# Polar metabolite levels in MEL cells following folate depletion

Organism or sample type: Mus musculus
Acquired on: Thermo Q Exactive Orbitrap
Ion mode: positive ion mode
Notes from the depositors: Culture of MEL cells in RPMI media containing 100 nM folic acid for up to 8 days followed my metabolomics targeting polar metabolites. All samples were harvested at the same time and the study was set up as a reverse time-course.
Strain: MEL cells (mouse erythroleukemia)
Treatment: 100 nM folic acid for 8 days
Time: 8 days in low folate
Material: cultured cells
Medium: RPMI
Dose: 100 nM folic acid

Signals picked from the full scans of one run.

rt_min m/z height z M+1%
9.24 309.048 4.9e5 1 19
9.24 276.196 3.8e5 - -
9.24 119.090 3.3e5 - -
9.24 189.123 3.1e5 - -
9.24 330.139 2.3e5 1 26
9.24 353.120 1.8e5 - -
9.24 226.180 1.6e5 - -
9.24 524.058 1.4e5 - -
9.24 469.070 1.4e5 - -
9.24 327.008 1.3e5 - -
9.24 417.040 9.9e4 - -
9.24 330.073 9.7e4 - -
9.24 297.084 9.6e4 - -
9.24 300.645 9.0e4 - -
9.24 462.182 9.0e4 - -
9.24 297.057 8.6e4 - -
9.24 324.217 7.8e4 - -
9.24 468.389 7.2e4 - -
9.26 542.068 5.9e5 1 20
9.26 428.036 3.3e5 - -
9.28 147.135 6.7e5 - -
9.28 151.048 5.4e5 - -
9.28 136.062 4.9e5 - -
9.28 88.076 4.8e5 - -
9.28 239.139 4.2e5 - -
9.28 184.181 4.2e5 - -
9.28 938.655 4.1e5 - -
9.28 158.165 4.0e5 - -
9.28 191.040 3.7e5 - -
9.28 159.149 3.6e5 - -
9.28 73.901 3.3e5 - -
9.28 128.107 3.0e5 - -
9.28 358.164 2.9e5 1 7
9.28 938.906 2.0e5 - -
9.28 374.130 1.6e5 - -
9.28 382.114 1.4e5 - -
9.28 329.145 1.3e5 - -
9.28 367.149 1.3e5 - -
9.28 465.106 1.3e5 - -
9.28 330.264 1.1e5 - -
